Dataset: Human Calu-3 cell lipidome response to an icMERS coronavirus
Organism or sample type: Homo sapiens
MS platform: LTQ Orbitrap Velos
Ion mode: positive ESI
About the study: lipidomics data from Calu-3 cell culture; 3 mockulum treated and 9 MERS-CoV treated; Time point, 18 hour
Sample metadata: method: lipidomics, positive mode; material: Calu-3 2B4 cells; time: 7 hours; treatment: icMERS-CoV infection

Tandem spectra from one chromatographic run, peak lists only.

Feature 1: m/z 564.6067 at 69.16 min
mz	norm. int.
548.6720	10000

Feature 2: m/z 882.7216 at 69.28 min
mz	norm. int.
184.0678	1744
185.0583	235
197.0430	250
269.2069	303
285.3007	224
287.2521	293
295.2264	276
299.3395	336
311.2924	312
313.2482	721
504.4056	220
535.5739	2815
549.5554	2478
553.5561	579
561.5096	3496
563.5287	1074
581.5830	300
583.6102	771
595.6222	204
597.4888	930
607.7298	2046
609.5842	1230
611.5482	1307
623.5732	828
625.6393	1924
637.6498	712
822.7784	719
823.7300	704
847.8347	606
864.1220	250
865.0598	1171
865.7798	10000

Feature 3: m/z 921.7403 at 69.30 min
mz	norm. int.
293.1902	357
311.1893	939
312.2020	325
574.6751	218
575.5693	10000
576.5588	9268
601.6003	221
602.6495	257
621.5634	964
622.5443	1257
649.5974	1025
650.5840	1203
862.8073	315
886.7942	353
903.8158	1350
904.8099	4180

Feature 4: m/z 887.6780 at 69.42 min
mz	norm. int.
605.5100	262
633.5447	150
887.6677	10000

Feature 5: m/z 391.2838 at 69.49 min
mz	norm. int.
113.0459	3372
148.9524	10000
167.0200	2028
261.1587	1472
279.1163	9814
373.3603	1163
374.3424	205

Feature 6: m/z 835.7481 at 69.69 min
mz	norm. int.
184.0505	613
356.0587	613
357.1787	426
497.4731	366
523.5392	923
533.6309	645
535.5617	892
536.4973	1521
537.5583	998
538.5590	752
541.5380	366
549.6814	378
550.5551	785
551.4448	725
552.5046	500
553.5927	494
554.4490	454
561.5865	547
562.5628	580
563.6539	659
564.6445	534
578.6625	372
579.5959	749
580.6445	331
593.7088	334
667.8206	360
711.7462	1111
723.6682	618
733.5535	339
776.6239	4443
777.5618	404
779.6871	10000
800.4377	534
817.2577	744
817.8746	1890
818.8613	2169

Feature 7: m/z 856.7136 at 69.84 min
mz	norm. int.
184.0222	10000
573.6100	602
574.5881	404
592.6088	242
601.6202	569
602.6669	431
837.9059	334
838.9078	677

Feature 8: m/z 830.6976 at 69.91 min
mz	norm. int.
183.9996	10000
573.5482	1118
574.5683	898
576.6135	211
601.5981	602
602.5688	685
689.7159	537
811.8385	389
812.7944	927

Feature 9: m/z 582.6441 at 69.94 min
mz	norm. int.
296.6782	662
297.6808	652
324.7169	694
325.7015	847
352.7065	344
353.7396	604
563.9852	10000
565.0266	305

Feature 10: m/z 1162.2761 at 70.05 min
mz	norm. int.
580.8543	5889
581.7541	10000
582.6683	4822

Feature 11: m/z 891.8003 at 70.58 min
mz	norm. int.
438.2750	1118
480.5881	1499
549.5414	7812
551.5404	3488
553.3405	1279
559.6081	2500
562.6758	1532
563.6951	1653
570.6277	1374
571.5307	1757
575.5464	6838
576.6749	1332
577.6201	7940
587.5157	3242
597.4973	2181
599.5119	2176
603.6006	2709
604.6050	1627
607.6532	2132
608.7485	1204
609.5728	3501
613.6683	2009
621.6697	2364
622.7017	1384
635.5483	8803
636.4849	3011
664.6251	1233
831.7813	5050
832.8535	1915
833.6890	1588
835.8455	1338
856.0454	2844
856.8543	1935
872.9482	2496
873.9515	10000
874.8875	6716

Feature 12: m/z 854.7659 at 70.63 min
mz	norm. int.
184.0645	594
510.5910	3515
550.6730	488
551.6604	458
570.6137	658
571.5789	3206
572.5959	6959
573.5596	3033
574.7078	1989
575.6289	1234
576.6500	628
577.5792	528
578.6906	605
597.6376	3191
598.6253	10000
599.6107	6347
600.6269	5025
601.6425	2052
625.6803	488
626.6923	1468
627.7261	604
838.0058	1161
838.8781	2435
